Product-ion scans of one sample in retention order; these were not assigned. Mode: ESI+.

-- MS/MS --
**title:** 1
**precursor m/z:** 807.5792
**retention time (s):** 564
(86.0965,4),
(146.9819,13),
(164.9915,3),
(184.0728,100),
(185.0763,4),
(603.5368,3),
(625.5181,6),
(626.5177,3),
(723.4965,2),
(749.5103,5),
(750.5140,2),
(782.5657,5),
(783.5741,2)

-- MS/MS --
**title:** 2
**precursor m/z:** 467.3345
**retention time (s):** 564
(129.9877,10),
(467.3359,100)

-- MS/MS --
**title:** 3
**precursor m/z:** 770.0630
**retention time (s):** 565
(124.9986,4),
(146.9821,35),
(164.9924,7),
(184.0729,100),
(185.0781,6),
(226.9520,7),
(551.5063,4),
(573.4857,7),
(574.4867,4),
(577.5212,10),
(599.4980,8),
(600.5037,5),
(627.5300,6),
(697.4812,7),
(709.4744,4),
(723.4975,17),
(756.5507,15),
(757.5581,12),
(760.5812,9),
(761.5921,4),
(766.5780,4),
(768.5383,5)

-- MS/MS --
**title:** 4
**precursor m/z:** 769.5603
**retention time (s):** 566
(86.0973,7),
(146.9807,35),
(158.9630,3),
(164.9926,8),
(184.0740,100),
(185.0737,9),
(226.9512,11),
(362.9309,4),
(573.4875,5),
(577.5187,7),
(599.5012,11),
(600.5019,3),
(627.5378,5),
(697.4794,8),
(707.4957,4),
(723.4861,10),
(724.5009,7),
(725.5188,3),
(756.5494,17),
(757.5433,7),
(760.5818,5),
(766.5741,4)

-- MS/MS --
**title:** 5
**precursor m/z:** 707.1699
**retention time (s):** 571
(184.0718,11),
(223.0661,3),
(224.0636,4),
(226.9476,6),
(285.0027,4),
(299.0814,3),
(311.2937,13),
(339.2852,5),
(355.0692,5),
(357.0662,5),
(358.0624,4),
(431.0834,3),
(703.4820,4),
(703.8028,5),
(704.4788,8),
(705.4578,18),
(707.1677,100)

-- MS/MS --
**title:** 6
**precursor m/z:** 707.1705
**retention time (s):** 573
(184.0711,8),
(185.0807,3),
(299.0610,5),
(300.0631,3),
(311.2911,7),
(355.0711,2),
(356.0656,4),
(357.0639,5),
(358.0698,3),
(361.0240,4),
(373.1017,2),
(703.4633,4),
(703.7994,4),
(704.4791,4),
(705.4496,12),
(705.5232,4),
(707.1696,100)

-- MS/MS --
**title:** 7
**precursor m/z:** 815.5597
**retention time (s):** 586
(146.9757,5),
(184.0728,100),
(185.0772,9),
(207.9990,12),
(627.5421,9),
(629.5547,7),
(782.5612,5),
(783.5842,5),
(812.5214,7),
(815.5612,100)

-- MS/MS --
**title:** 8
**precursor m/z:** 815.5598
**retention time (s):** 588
(184.0731,59),
(185.0749,12),
(207.9971,10),
(226.9521,4),
(627.5347,10),
(629.5513,8),
(723.4893,6),
(782.5603,12),
(783.5667,4),
(812.5477,4),
(812.6009,5),
(813.5636,6),
(815.5670,100)

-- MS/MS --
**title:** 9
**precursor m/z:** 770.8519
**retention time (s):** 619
(158.9630,13),
(184.0737,4),
(226.9514,100),
(228.9598,5),
(265.9680,4),
(294.9386,7),
(362.9271,30),
(430.9158,16),
(498.9019,4),
(768.5367,4)

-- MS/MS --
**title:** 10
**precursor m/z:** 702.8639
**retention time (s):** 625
(90.9760,7),
(129.9860,2),
(158.9637,23),
(226.9512,100),
(227.9585,3),
(228.9565,2),
(265.9605,3),
(294.9355,6),
(362.9237,11),
(430.9144,6),
(699.4385,2),
(699.9980,3)

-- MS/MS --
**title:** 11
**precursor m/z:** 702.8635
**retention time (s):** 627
(90.9772,6),
(158.9641,22),
(226.9509,100),
(227.9518,4),
(294.9405,9),
(362.9241,16),
(430.9130,4),
(700.4808,2)

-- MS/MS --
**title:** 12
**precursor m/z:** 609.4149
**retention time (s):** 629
(90.9792,5),
(129.9862,13),
(158.9651,7),
(200.9514,4),
(226.9498,4),
(255.2327,4),
(265.9612,9),
(283.2642,6),
(609.4153,100)

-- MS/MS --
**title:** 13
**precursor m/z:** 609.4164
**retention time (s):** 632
(129.9862,20),
(158.9626,6),
(197.9744,4),
(200.9513,4),
(226.9523,10),
(255.2339,4),
(265.9612,17),
(266.9677,4),
(283.2630,7),
(609.4122,100)

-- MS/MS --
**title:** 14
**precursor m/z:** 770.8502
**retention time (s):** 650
(90.9776,6),
(158.9632,12),
(226.9512,100),
(227.9576,4),
(265.9557,3),
(294.9370,7),
(362.9258,17),
(430.9129,14),
(767.8159,6),
(768.1618,4)

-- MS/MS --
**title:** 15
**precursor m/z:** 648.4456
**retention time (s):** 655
(90.9781,11),
(158.9626,11),
(175.9550,6),
(226.9531,39),
(242.9247,10),
(243.9409,18),
(264.2643,7),
(308.9008,5),
(348.8976,5),
(362.9248,5),
(648.4462,100)

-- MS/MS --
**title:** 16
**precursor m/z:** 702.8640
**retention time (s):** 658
(90.9765,5),
(158.9644,30),
(226.9512,100),
(227.9532,3),
(228.9554,2),
(265.9588,3),
(294.9405,7),
(362.9271,18),
(430.9164,5),
(700.7812,2)

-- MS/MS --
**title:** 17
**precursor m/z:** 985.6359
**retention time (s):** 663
(90.9777,7),
(158.9639,11),
(226.9507,24),
(265.9615,6),
(309.2820,6),
(311.9346,5),
(430.9121,5),
(692.7981,5),
(898.1000,6),
(919.6041,7),
(950.6189,16),
(951.1102,10),
(985.6376,100)

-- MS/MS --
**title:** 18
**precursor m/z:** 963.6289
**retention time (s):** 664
(158.9648,8),
(226.9512,36),
(265.9576,7),
(352.8942,5),
(422.8801,6),
(897.5872,10),
(898.0872,7),
(928.6015,14),
(929.1084,15),
(963.6227,100)

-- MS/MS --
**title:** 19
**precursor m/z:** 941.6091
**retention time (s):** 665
(90.9766,11),
(158.9647,19),
(226.9509,52),
(265.9629,19),
(294.9334,6),
(309.2763,5),
(362.9249,16),
(430.9153,12),
(556.8000,6),
(906.5795,9),
(907.0916,11),
(907.5809,7),
(908.0938,7),
(941.6150,100)

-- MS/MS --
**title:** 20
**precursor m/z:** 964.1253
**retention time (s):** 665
(158.9648,6),
(226.9512,35),
(265.9576,7),
(401.9381,6),
(420.8826,9),
(430.9102,6),
(469.9214,6),
(876.0686,6),
(897.5744,7),
(928.6011,10),
(929.1022,9),
(929.5992,5),
(930.1017,5),
(964.1309,100)

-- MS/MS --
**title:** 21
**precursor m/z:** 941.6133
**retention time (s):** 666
(158.9633,6),
(226.9502,74),
(265.9626,15),
(294.9394,7),
(309.2733,5),
(362.9272,25),
(430.9176,21),
(498.9017,8),
(906.5930,12),
(907.1006,18),
(907.5996,10),
(941.6115,100)

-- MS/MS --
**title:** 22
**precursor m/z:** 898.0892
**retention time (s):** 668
(90.9763,6),
(158.9663,10),
(216.9230,6),
(226.9495,28),
(243.9418,4),
(265.9615,7),
(352.8940,6),
(362.9244,9),
(420.8814,4),
(430.9137,5),
(488.8806,4),
(819.0325,4),
(862.5726,11),
(863.0646,9),
(863.5621,5),
(898.0896,100)

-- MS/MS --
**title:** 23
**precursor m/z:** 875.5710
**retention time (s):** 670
(158.9633,14),
(226.9520,98),
(265.9624,49),
(294.9388,9),
(309.2797,9),
(333.9527,9),
(362.9231,29),
(401.9336,26),
(430.9139,26),
(469.9255,25),
(840.5573,15),
(841.0529,11),
(842.0508,9),
(875.5734,100)

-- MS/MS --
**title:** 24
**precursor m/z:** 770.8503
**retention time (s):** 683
(90.9783,4),
(129.9874,3),
(158.9634,19),
(226.9507,100),
(227.9545,2),
(265.9619,6),
(294.9380,10),
(362.9270,27),
(430.9141,12)

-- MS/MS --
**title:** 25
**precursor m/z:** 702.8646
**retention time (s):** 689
(90.9766,4),
(158.9636,25),
(226.9511,100),
(227.9528,5),
(265.9615,4),
(294.9370,5),
(362.9236,16),
(430.9104,4)

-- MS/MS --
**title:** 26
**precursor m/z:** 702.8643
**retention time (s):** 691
(90.9764,5),
(158.9642,17),
(226.9510,100),
(227.9518,3),
(265.9653,2),
(294.9398,5),
(362.9261,14),
(430.9129,5)

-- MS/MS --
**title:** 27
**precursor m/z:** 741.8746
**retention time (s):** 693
(129.9874,26),
(158.9656,14),
(197.9742,11),
(226.9501,71),
(227.9486,6),
(265.9622,100),
(266.9632,6),
(333.9476,8),
(362.9292,9),
(401.9373,17),
(430.9141,5),
(469.9288,14)

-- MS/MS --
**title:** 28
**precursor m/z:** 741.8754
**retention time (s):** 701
(90.9773,10),
(129.9882,25),
(158.9641,29),
(197.9713,10),
(198.9584,7),
(226.9514,98),
(227.9563,10),
(265.9614,100),
(266.9661,7),
(294.9421,5),
(362.9117,5),
(401.9392,19),
(430.9172,8),
(469.9245,6),
(739.5026,5)

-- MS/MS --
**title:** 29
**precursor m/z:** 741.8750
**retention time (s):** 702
(90.9767,11),
(129.9878,23),
(158.9627,25),
(197.9743,11),
(226.8930,5),
(226.9513,100),
(265.9617,87),
(294.9334,5),
(333.9445,5),
(362.9301,11),
(401.9355,11),
(430.9153,7),
(469.9282,5),
(740.0057,5)

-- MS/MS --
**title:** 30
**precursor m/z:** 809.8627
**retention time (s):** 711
(90.9788,9),
(129.9892,11),
(158.9640,25),
(226.9508,100),
(227.9496,8),
(265.9629,100),
(266.9666,11),
(294.9362,9),
(362.9244,22),
(363.9302,5),
(401.9360,30),
(430.9112,14),
(469.9241,13),
(537.9083,7)

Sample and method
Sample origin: Mus musculus
Mass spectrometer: impact
Preparation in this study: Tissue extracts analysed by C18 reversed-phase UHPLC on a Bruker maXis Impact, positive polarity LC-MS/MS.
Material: vagina
Treatment: GBS colonization
Method: C18 RP-UHPLC positive maXis Impact
MassIVE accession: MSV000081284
